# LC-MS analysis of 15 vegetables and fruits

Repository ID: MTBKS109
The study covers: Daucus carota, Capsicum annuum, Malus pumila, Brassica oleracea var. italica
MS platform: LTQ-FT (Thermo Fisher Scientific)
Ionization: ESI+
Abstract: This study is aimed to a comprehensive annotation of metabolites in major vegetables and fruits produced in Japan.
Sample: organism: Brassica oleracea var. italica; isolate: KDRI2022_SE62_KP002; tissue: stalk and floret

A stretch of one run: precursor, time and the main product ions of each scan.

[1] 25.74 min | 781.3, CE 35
740.5:28 734.8:27 720.1:40 717.5:21 714.6:86 634.2:32 633.4:41 618.2:42 606.8:26 600.2:22 586.6:28 583.0:100 538.0:29 520.5:39 519.3:21 518.3:29 489.3:29 394.5:55

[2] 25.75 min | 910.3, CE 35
900.4:31 867.8:53 806.4:42 805.0:54 777.6:68 761.2:32 760.3:76 749.7:39 748.3:56 635.1:34 628.9:45 627.9:84 527.9:38 403.2:32 364.7:96 322.9:29 306.7:100 264.9:50

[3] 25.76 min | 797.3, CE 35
786.4:45 778.7:26 775.9:41 760.9:36 732.5:100 691.6:94 668.3:29 648.3:17 629.9:25 628.8:23 611.1:65 605.5:22 554.7:32 439.9:12 439.2:17 424.2:16 397.9:22 364.6:42

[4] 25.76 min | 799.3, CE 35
781.5:100 733.3:21 724.3:22 723.5:76 715.3:14 704.2:51 658.0:59 655.9:16 649.2:62 638.2:33 632.4:20 629.2:23 628.6:14 572.4:14 543.4:22 476.4:17 409.5:31 400.2:22

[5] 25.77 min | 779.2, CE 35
762.3:92 761.3:88 760.4:43 742.9:65 712.7:66 689.0:73 685.6:67 649.0:57 632.3:79 629.2:54 627.8:61 617.4:100 597.5:50 539.4:74 536.0:45 387.7:68 364.8:78 286.8:52

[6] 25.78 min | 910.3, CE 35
891.8:35 805.0:34 778.3:40 776.9:20 760.1:33 715.5:27 692.2:25 666.7:18 475.6:14 460.4:25 443.0:18 438.9:19 421.3:21 365.0:45 364.3:47 307.1:100 265.2:14 264.2:17

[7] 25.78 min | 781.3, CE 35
765.1:18 750.3:100 747.6:28 716.9:17 691.7:35 683.1:16 664.3:31 651.2:19 644.1:15 642.6:16 626.3:19 605.1:19 602.9:39 576.3:21 568.8:19 480.9:22 379.8:28 378.3:45

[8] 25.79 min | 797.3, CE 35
785.1:18 779.2:100 778.0:34 760.6:15 748.1:39 682.1:33 635.5:28 631.0:70 584.4:33 496.6:30 481.1:18 473.7:24 439.0:23 438.3:21 415.3:27 397.8:18 323.9:38 279.4:15

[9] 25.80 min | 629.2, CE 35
618.2:53 617.1:33 612.4:60 611.3:100 610.3:25 553.6:48 552.7:14 510.4:23 500.2:23 478.1:15 445.3:28 421.3:18 414.2:12 371.1:21 358.4:14 275.0:15 268.0:14 265.0:14

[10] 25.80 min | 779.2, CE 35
762.0:20 760.3:100 749.3:42 726.9:50 720.4:24 684.2:20 671.4:26 628.0:30 591.4:57 557.4:20 516.2:47 494.0:20 417.6:22 402.9:31 364.7:23 267.4:22 266.0:20 254.7:19

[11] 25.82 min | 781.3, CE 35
774.6:90 766.5:22 765.4:23 764.3:33 737.3:100 710.6:18 695.4:32 693.5:13 690.1:68 632.9:46 598.2:53 537.8:34 500.8:29 473.2:22 472.2:23 428.3:46 308.1:22 270.9:14

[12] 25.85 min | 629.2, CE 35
620.2:18 618.7:11 611.3:9 606.6:7 600.2:10 595.4:17 594.4:10 592.4:12 591.8:14 580.1:14 550.3:16 547.4:8 455.2:10 445.4:100 421.8:11 399.1:9 359.5:9 358.3:11

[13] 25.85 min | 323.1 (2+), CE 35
570.1:13 517.1:11 516.1:83 441.1:13 396.1:10 388.0:7 387.1:100 315.2:10 314.5:74 306.2:9 305.2:39 304.3:11 291.6:56 286.2:8 285.6:50 258.6:60 175.0:9 129.9:96

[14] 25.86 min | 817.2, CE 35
799.2:14 781.6:2 757.1:100 741.3:2 711.6:3 689.3:3 688.1:2 685.1:19 667.2:23 651.3:4 630.5:3 567.3:3 495.0:5 458.7:2 298.1:5

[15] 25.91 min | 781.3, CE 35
763.2:46 762.4:54 744.0:93 737.1:52 665.5:54 664.4:36 649.4:33 644.6:36 634.3:60 613.4:35 582.8:54 519.7:50 439.3:36 365.0:50 341.6:63 284.8:100 258.2:38 248.4:46

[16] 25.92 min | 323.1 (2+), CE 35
570.1:13 517.1:10 516.1:75 441.0:16 396.0:13 388.1:9 387.0:78 315.2:8 314.5:70 305.2:22 304.4:7 292.1:7 291.5:50 285.5:51 276.7:5 259.2:6 258.5:43 129.9:100

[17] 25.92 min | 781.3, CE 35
781.5:40 763.6:74 746.5:93 737.1:100 718.3:26 684.4:66 666.4:18 659.4:64 651.8:21 633.0:83 567.3:42 552.2:68 515.3:57 436.4:20 425.3:62 409.3:54 259.0:25 227.1:93

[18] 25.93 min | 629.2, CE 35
612.5:14 610.9:36 607.2:7 565.3:8 558.4:9 552.8:12 549.0:6 510.2:11 495.3:13 445.3:100 411.4:7 399.4:6 397.3:9 385.4:15 383.3:12 364.9:8 334.0:7 326.0:6

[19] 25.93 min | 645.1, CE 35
627.1:28 570.2:4 516.1:100 498.1:10 440.9:4 387.1:68

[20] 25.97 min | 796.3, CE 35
765.3:21 764.3:29 760.6:69 701.9:43 682.4:23 671.8:29 634.2:65 628.2:100 598.1:19 592.4:21 496.3:34 472.3:35 454.5:20 402.5:27 365.2:21 364.5:55 307.0:43 265.0:22

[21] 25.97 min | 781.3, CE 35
763.7:100 762.2:16 734.8:20 658.2:17 657.1:42 652.0:40 651.2:19 621.2:15 618.1:17 613.3:38 499.2:19 484.4:25 466.2:49 431.8:31 306.8:15 276.0:43 265.0:19 263.1:34

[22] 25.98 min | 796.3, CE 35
780.2:27 763.5:23 762.2:44 734.2:43 723.0:63 711.5:30 698.0:43 669.2:25 666.4:28 665.1:40 648.8:30 637.2:100 636.0:39 610.8:37 562.2:30 543.0:60 342.9:26 233.0:29

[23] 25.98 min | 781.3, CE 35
746.5:22 686.7:62 667.3:100 650.6:58 633.2:96 629.5:30 624.9:61 607.1:24 595.4:32 562.0:26 554.4:39 538.5:27 425.5:16 422.4:32 415.0:17 393.3:60 383.9:51 336.3:31

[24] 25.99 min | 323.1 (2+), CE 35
570.2:11 517.1:11 516.0:74 441.0:13 396.1:11 388.1:11 387.1:100 314.6:77 314.0:14 306.2:12 305.2:52 304.4:13 291.6:57 285.6:48 258.6:56 190.1:9 175.0:14 130.0:98

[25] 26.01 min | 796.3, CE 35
778.7:16 760.3:100 741.4:12 732.1:11 723.7:12 634.2:56 628.2:68 626.9:18 588.3:26 496.8:17 472.2:13 456.1:11 446.8:14 438.8:31 407.1:17 364.9:19 307.0:42 265.0:17

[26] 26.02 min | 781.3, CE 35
770.9:17 762.9:16 762.3:100 714.7:35 713.3:43 688.8:28 671.1:59 648.5:76 595.0:62 584.5:30 578.4:32 577.3:19 553.1:46 543.2:63 495.3:15 471.3:40 438.4:38 404.3:22

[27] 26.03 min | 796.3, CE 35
780.5:93 764.8:65 723.0:68 703.1:29 673.9:100 656.8:52 648.1:25 636.4:27 628.1:55 611.4:47 603.4:47 571.1:87 570.4:47 474.2:25 440.5:28 409.3:97 407.2:60 366.8:31

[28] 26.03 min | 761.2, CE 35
743.4:90 739.4:47 694.5:100 669.0:38 662.9:64 654.0:54 628.6:62 615.2:34 574.0:89 558.3:36 517.1:56 514.2:43 506.5:39 482.4:63 422.2:46 403.1:54 361.2:36 343.0:35

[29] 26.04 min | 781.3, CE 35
769.8:34 765.2:48 764.1:100 762.7:28 750.7:50 719.9:12 702.3:20 640.6:12 632.8:24 620.5:15 617.3:14 596.0:12 595.0:14 518.1:17 440.6:14 407.0:9 328.0:23 302.4:12

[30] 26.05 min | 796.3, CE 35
778.3:15 777.5:51 760.6:100 759.5:54 687.5:18 663.4:20 628.8:24 627.4:17 626.5:14 570.4:17 568.9:15 438.8:48 396.9:15 364.8:45 364.1:17 306.8:20 264.6:20 255.1:15

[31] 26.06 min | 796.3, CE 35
789.0:12 780.2:12 757.1:7 717.9:14 705.2:19 638.3:12 637.7:12 637.0:12 635.6:7 630.9:26 630.1:18 628.2:100 612.1:11 602.7:7 588.4:12 498.8:8 408.8:10 365.6:9

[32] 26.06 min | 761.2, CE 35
751.8:38 748.5:83 743.0:100 742.2:35 636.1:91 632.3:87 628.9:51 599.5:42 588.4:34 574.5:39 519.2:40 497.3:50 495.9:41 441.2:35 371.8:35 344.2:55 333.8:33 313.0:38

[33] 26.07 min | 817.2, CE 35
800.6:5 799.3:13 798.2:7 790.1:6 781.1:3 773.3:2 757.1:100 755.3:3 751.3:6 750.6:3 702.6:3 685.1:33 667.2:18 651.2:8 648.0:2 589.3:7 535.5:3 480.0:3

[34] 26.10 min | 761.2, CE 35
742.3:85 685.5:100 669.6:29 668.9:37 647.4:18 614.2:16 603.5:15 587.5:25 558.5:38 554.3:25 506.3:14 460.2:30 447.8:25 371.2:48 326.1:17 324.1:23 306.1:28 283.2:17

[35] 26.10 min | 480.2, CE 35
471.3:10 463.2:43 462.0:31 444.8:28 444.2:14 435.4:12 434.1:9 418.4:19 415.7:42 405.4:15 364.4:11 333.3:37 325.0:28 317.9:12 300.9:100 262.2:12 144.9:18 138.9:15

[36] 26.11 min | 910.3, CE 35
881.0:17 879.8:27 874.3:22 777.4:25 760.0:54 723.9:18 638.4:20 610.6:27 558.5:22 527.4:23 461.1:21 455.2:32 439.0:44 403.0:29 364.8:100 322.8:66 307.1:46 289.0:31

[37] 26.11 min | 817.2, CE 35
805.3:4 799.4:22 798.3:4 786.6:3 780.9:3 758.3:4 757.1:100 750.2:5 685.3:17 669.4:3 667.2:32 651.3:9 628.2:3 626.1:5 606.8:2 555.7:3 535.1:5 444.1:3

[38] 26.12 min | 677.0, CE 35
659.1:31 658.2:100 644.4:27 624.2:49 612.6:36 573.6:68 572.4:57 569.2:48 561.5:31 545.4:36 544.3:73 489.7:63 456.4:34 446.2:33 423.2:32 410.3:39 377.1:32 343.2:37

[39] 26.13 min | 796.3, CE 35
787.5:35 779.8:26 762.0:29 754.2:57 726.0:33 697.4:26 665.3:100 647.3:31 635.6:35 632.2:38 626.1:31 610.9:24 575.0:51 460.8:47 401.1:29 366.1:27 365.3:29 225.2:41

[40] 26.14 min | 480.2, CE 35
471.0:21 467.5:19 463.4:14 462.3:100 461.3:14 445.0:17 444.4:19 435.4:36 379.8:18 365.3:17 347.3:22 333.2:15 331.8:12 324.8:22 318.1:25 300.9:70 271.1:11 138.9:26

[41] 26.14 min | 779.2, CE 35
770.2:60 761.5:39 760.5:29 746.7:100 740.6:45 732.7:51 724.2:19 673.2:26 649.4:34 645.5:30 631.2:19 577.4:39 547.1:18 533.4:20 515.0:65 390.0:34 359.6:22 342.3:38

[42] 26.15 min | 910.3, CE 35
892.3:21 891.6:16 828.7:58 814.5:17 805.6:17 777.9:33 768.8:15 760.2:47 611.1:19 570.9:27 553.0:14 496.8:24 421.2:22 396.8:14 364.6:100 346.8:35 329.0:22 307.1:19

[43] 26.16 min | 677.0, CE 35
659.2:28 658.2:67 613.3:24 611.8:46 586.5:32 572.4:32 560.6:27 544.4:54 543.5:25 535.0:24 511.3:22 500.6:35 494.5:31 489.9:49 476.2:38 464.1:35 428.1:100 384.9:22

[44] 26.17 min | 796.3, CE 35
780.1:10 778.5:22 776.4:100 741.8:27 699.1:20 682.5:12 665.1:15 664.0:16 655.0:12 635.1:12 629.8:16 549.9:21 457.0:13 407.9:26 364.9:27 344.2:23 321.1:29 306.7:16

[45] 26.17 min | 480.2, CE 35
470.4:16 468.3:19 464.7:30 463.7:16 462.9:77 462.0:71 460.1:15 459.0:24 444.3:23 436.3:13 435.2:31 378.2:17 358.2:25 324.9:26 300.9:100 250.9:18 244.8:14 138.9:34

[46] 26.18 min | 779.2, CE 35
761.5:100 742.3:42 735.6:33 703.3:64 679.0:38 671.2:30 663.1:32 659.8:37 646.2:55 630.1:40 608.2:41 597.4:33 592.2:59 528.9:25 494.5:34 479.1:43 438.1:52 364.5:50

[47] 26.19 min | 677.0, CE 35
659.1:92 632.7:75 612.4:59 579.0:59 573.3:85 561.2:76 545.6:41 544.6:100 535.1:86 508.9:79 498.0:44 476.2:86 459.9:88 457.1:53 393.6:47 371.2:69 245.1:39 213.4:83

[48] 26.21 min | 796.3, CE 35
779.3:56 761.7:41 732.6:53 716.2:95 708.9:46 707.9:38 684.3:89 668.4:35 664.2:37 637.3:43 629.6:100 571.5:41 570.6:63 533.3:39 499.0:41 497.4:64 455.0:44 438.6:37

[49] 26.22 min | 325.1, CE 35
307.9:46 306.7:4 269.1:22 268.1:100 212.0:3 145.9:45

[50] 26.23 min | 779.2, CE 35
760.8:100 760.1:65 714.4:77 707.8:38 681.4:43 676.9:52 665.8:40 650.2:45 609.2:46 598.2:60 588.9:69 513.4:39 480.3:39 463.1:35 450.4:77 415.3:68 387.3:43 261.2:34

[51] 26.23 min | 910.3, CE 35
892.0:60 846.4:28 760.2:28 747.6:76 739.4:43 737.2:44 666.8:56 592.1:38 496.9:37 455.0:23 438.9:22 396.8:20 366.6:21 364.8:100 364.0:22 322.8:24 307.1:64 272.8:20

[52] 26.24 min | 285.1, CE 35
267.1:2 152.9:100

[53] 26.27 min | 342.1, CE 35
180.0:100

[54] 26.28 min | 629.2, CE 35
616.7:25 613.4:25 612.6:25 611.6:15 610.9:100 594.2:21 575.5:18 549.3:20 547.8:20 481.4:27 452.3:21 438.9:21 384.3:40 366.3:24 364.7:22 270.1:17 264.8:33 209.3:20

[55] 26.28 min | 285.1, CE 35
152.9:100

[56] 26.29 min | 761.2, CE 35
744.4:100 743.3:23 703.2:27 698.1:19 686.8:54 667.0:29 633.5:44 615.3:48 600.3:18 547.3:23 509.3:18 504.0:27 499.2:18 490.3:35 393.8:43 389.1:28 379.2:18 284.9:19

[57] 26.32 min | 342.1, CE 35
180.0:100

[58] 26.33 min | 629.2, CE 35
621.0:36 618.0:52 611.5:48 610.6:100 564.4:30 553.3:32 542.2:26 539.3:25 496.1:47 467.1:25 454.6:27 399.7:31 385.4:24 357.1:31 270.2:27 264.9:85 244.1:39 210.9:48

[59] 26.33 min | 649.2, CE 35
631.4:68 630.7:84 583.5:47 537.5:19 501.1:33 496.9:18 487.2:100 481.1:17 458.6:28 447.0:15 401.2:24 382.4:14 373.0:17 365.1:14 341.3:14 325.1:25 306.9:28 285.0:29

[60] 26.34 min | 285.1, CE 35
267.0:2 152.9:100

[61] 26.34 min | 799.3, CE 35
781.0:29 735.2:13 733.1:13 723.6:57 716.2:15 704.3:14 695.4:28 694.5:82 670.4:14 658.2:45 657.5:45 637.9:100 629.3:16 599.1:15 571.3:19 553.8:16 543.5:19 542.6:53

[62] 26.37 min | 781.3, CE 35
768.8:33 763.2:65 762.5:73 737.2:50 719.9:70 714.5:53 657.8:27 652.2:38 648.9:66 590.8:30 585.0:21 578.3:17 553.0:22 505.1:32 390.5:100 317.6:27 286.7:51 256.9:16

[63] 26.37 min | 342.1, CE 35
180.0:100

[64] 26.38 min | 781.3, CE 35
764.8:63 763.9:100 762.0:28 745.0:33 738.3:52 736.6:47 708.4:42 689.3:30 671.2:32 651.5:69 603.1:73 584.6:34 550.4:59 538.1:48 479.3:42 423.3:26 315.3:30 244.2:50

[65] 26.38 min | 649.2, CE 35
635.1:29 632.4:21 631.3:100 630.3:31 610.5:25 583.5:24 577.5:33 567.6:29 516.3:56 501.1:49 487.0:52 484.0:37 464.3:22 365.1:53 346.4:22 326.7:32 325.0:77 307.1:53

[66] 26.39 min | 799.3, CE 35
780.7:37 763.3:54 749.9:35 723.8:100 704.3:57 699.3:35 694.5:69 672.6:47 649.0:29 645.5:33 638.1:65 636.4:37 612.6:31 600.3:34 571.2:62 563.1:45 410.3:60 409.2:72

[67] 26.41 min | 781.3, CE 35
763.3:43 738.5:54 719.7:100 694.7:39 679.3:49 678.3:32 661.1:45 648.9:79 648.2:35 633.5:49 631.0:31 585.6:61 538.4:31 516.2:50 457.0:94 398.5:41 390.4:51 285.0:61

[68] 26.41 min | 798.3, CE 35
780.1:31 762.0:37 732.2:99 730.8:70 723.0:31 665.2:53 639.2:36 637.2:100 629.5:36 590.9:49 562.2:78 541.6:36 409.1:76 380.1:29 364.7:55 325.1:41 284.9:35 273.9:37

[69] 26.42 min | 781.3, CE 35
772.8:86 765.5:46 764.7:100 738.5:34 715.8:47 710.1:23 678.3:22 654.3:36 649.8:93 647.2:37 620.2:84 609.2:47 572.7:25 548.0:23 415.3:29 391.3:39 382.5:49 341.3:33

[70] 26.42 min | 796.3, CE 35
777.7:26 760.5:100 747.6:21 724.1:25 686.0:14 666.8:11 628.9:34 628.2:30 605.8:12 571.1:13 507.4:14 496.3:48 458.2:11 438.8:40 364.6:26 325.4:20 306.6:33 264.2:14

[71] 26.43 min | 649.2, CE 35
630.8:100 613.3:38 575.7:27 517.2:83 516.3:59 515.3:24 514.3:28 511.1:38 501.3:75 487.2:74 466.0:37 459.0:34 458.4:35 364.9:69 326.7:30 325.2:77 306.9:34 244.1:23

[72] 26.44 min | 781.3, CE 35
763.5:60 762.8:100 737.5:91 724.9:36 684.4:43 652.1:66 650.9:35 593.0:26 525.4:25 512.4:36 459.0:25 426.3:44 397.1:28 367.6:28 366.3:32 309.0:26 268.9:32 226.1:27

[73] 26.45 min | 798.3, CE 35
780.4:100 779.3:31 738.7:48 734.5:28 732.2:24 723.2:36 697.3:19 694.3:37 670.9:35 665.3:37 657.2:22 637.0:38 636.0:65 628.7:63 562.1:34 541.3:30 409.1:34 404.1:31

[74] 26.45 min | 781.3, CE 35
772.9:21 766.0:20 765.3:43 764.6:42 717.3:50 716.1:59 684.4:17 651.1:29 635.3:38 632.5:38 614.3:69 603.7:19 584.5:18 548.4:34 520.2:24 462.6:100 461.1:27 391.3:56
